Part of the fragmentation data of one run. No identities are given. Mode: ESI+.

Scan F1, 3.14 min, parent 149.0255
vs, >70%:
149.0253
s, 30-70%:
121.0307
m, 10-30%:
111.0467
w, <10%:
81.0735	93.0337	115.0541

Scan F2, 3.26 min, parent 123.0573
vs, >70%:
80.0517	123.0575
m, 10-30%:
78.0378
w, <10%:
81.0553	82.0537	96.0467	97.0502	106.0299	106.0665

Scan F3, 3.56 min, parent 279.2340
vs, >70%:
79.0564	81.0721	95.0883
s, 30-70%:
93.0724
m, 10-30%:
85.0680	86.0975	91.0558	105.0722	107.0891	119.0907	121.1066	149.1010
w, <10%:
80.0664	96.0846	96.0962	105.0449	109.1065	118.0764	125.0005	130.0787	131.0870	133.0681	137.0972	147.1164	149.1361	152.0651	164.0746	167.0473	173.1386	174.9863	176.0182	187.1464	204.0938	205.0841	207.1760	235.2479

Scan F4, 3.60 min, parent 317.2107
vs, >70%:
317.2079
m, 10-30%:
91.0556	117.0680	131.0779	157.0833	206.9429
w, <10%:
109.0673	109.1034	118.9264	133.1040	135.1214	145.1039	157.0653	158.0738	159.0827	160.9252	164.1042	172.1248	183.0101	184.0738	193.0025	215.1790	241.0781	242.1265	258.0189	259.0054	284.3513	312.0271	315.1929	315.3364

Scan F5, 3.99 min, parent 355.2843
vs, >70%:
355.2830
m, 10-30%:
95.0898	111.0834	150.0109	169.0236	184.9365	335.1938
w, <10%:
81.0740	105.0695	109.1050	117.0736	131.0871	132.9932	141.0720	145.0648	173.0926	187.0258	207.1443	211.9445	311.8814	337.1801	339.2588	353.2687	353.7098

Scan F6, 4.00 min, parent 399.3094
vs, >70%:
399.3100
m, 10-30%:
105.0505	123.0561	160.1156
w, <10%:
79.0577	81.0723	93.0368	95.0498	107.0837	120.9589	124.0427	129.0733	131.0051	131.9561	135.0831	149.0258	156.0106	160.0069	161.1128	175.1103	177.1667	181.0388	188.9905	200.1084	205.0106	218.0265	223.1542	243.2100	244.2018	261.0096	272.9992	296.9044	308.1994	353.3148	383.3301	397.2970

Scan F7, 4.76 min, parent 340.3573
vs, >70%:
340.3619
m, 10-30%:
83.0884	88.0786	338.3356
w, <10%:
77.0412	82.0691	83.0532	86.0582	92.9524	93.0730	95.0849	96.0851	97.1043	102.0920	111.0844	125.0979	129.1098	144.1410	171.1430	184.0757	184.1689	191.0055	204.1282	236.2416	255.1591	284.2947	321.3163	322.3283	323.3022	338.2861

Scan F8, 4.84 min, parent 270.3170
vs, >70%:
137.0495
s, 30-70%:
270.3198
m, 10-30%:
79.0573	108.9836	109.0287	146.1160	176.9839
w, <10%:
92.0107	139.0050	139.0389	185.1159	238.0886

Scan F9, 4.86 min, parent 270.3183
vs, >70%:
137.0467
m, 10-30%:
95.0504	138.0459	270.3147
w, <10%:
85.0852	95.0829	110.0372	143.0021	228.2401

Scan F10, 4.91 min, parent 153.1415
vs, >70%:
153.1418
m, 10-30%:
111.0956
w, <10%:
79.0540	80.0510	82.0449	105.0440	106.0667	124.0923

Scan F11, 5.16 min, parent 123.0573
vs, >70%:
80.0517	123.0573
m, 10-30%:
96.0479
w, <10%:
78.0363	106.0294

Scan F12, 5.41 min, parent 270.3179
vs, >70%:
137.0490
s, 30-70%:
270.3173
m, 10-30%:
82.0437	94.0405	107.0612	138.0543	162.1044	230.1382
w, <10%:
83.0889	84.0797	100.8798	137.1205	189.9411

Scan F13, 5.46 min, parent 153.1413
vs, >70%:
153.1422
m, 10-30%:
79.0618	95.0581	96.0828	110.0738	111.0952	124.0869	135.0576
w, <10%:
83.0624	98.0830

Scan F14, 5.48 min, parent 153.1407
vs, >70%:
153.1398
m, 10-30%:
110.0813	113.0824	135.0582	136.0934
w, <10%:
125.1144	138.1095

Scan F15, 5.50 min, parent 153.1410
vs, >70%:
153.1411
m, 10-30%:
98.0878	135.0924
w, <10%:
83.0622	84.0451	123.0784	135.0332

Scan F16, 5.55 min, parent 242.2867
vs, >70%:
242.2890
m, 10-30%:
150.1047	173.0843
w, <10%:
78.0081	83.0876	92.9492	110.0638	111.0662	115.9631	129.0529	131.0334	133.1042	189.0242

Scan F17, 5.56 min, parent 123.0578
vs, >70%:
123.0580
s, 30-70%:
80.0517
w, <10%:
78.0381	83.0630	96.0438	98.9469	105.0735	106.0274

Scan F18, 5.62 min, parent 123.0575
vs, >70%:
80.0517	123.0577
w, <10%:
78.0366	83.0625	96.0482	106.0327

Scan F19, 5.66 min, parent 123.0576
vs, >70%:
123.0573
s, 30-70%:
80.0524
w, <10%:
78.0384	81.0475	81.0581	83.0625	96.0480	116.1167

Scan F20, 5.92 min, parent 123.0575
vs, >70%:
123.0577
s, 30-70%:
80.0516
m, 10-30%:
96.0483
w, <10%:
78.0370	81.0570	83.0627	84.0432	95.0654	101.0649	105.0469	106.0654

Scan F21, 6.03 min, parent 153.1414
vs, >70%:
153.1398
m, 10-30%:
109.0905	123.0848
w, <10%:
94.0688	106.0683	107.0640	110.0868	111.0663	136.1174

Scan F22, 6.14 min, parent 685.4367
vs, >70%:
685.4406
s, 30-70%:
184.0756
m, 10-30%:
86.0976
w, <10%:
79.0569	87.1013	97.0670	98.9910	116.0485	125.0072	130.0671	136.0814	147.1268	157.0669	179.0447	182.0880	185.9276	199.0500	223.1385	267.2719	317.1978	327.0819	328.0819	339.0189	384.1574	440.2086	479.3516	482.3046	489.7463	496.2978	552.3477	565.4019	625.3629	665.4529	672.4109	680.4627	682.2977

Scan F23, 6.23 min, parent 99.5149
vs, >70%:
94.9467	97.0132	98.0140

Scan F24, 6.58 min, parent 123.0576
vs, >70%:
123.0576
s, 30-70%:
80.0517
m, 10-30%:
96.0445
w, <10%:
78.0359

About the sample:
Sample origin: Mus musculus
Acquired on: maXis
Preparation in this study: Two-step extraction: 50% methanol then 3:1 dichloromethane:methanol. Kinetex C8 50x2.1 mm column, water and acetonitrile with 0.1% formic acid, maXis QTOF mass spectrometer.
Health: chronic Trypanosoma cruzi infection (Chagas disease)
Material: heart tissue
Dataset: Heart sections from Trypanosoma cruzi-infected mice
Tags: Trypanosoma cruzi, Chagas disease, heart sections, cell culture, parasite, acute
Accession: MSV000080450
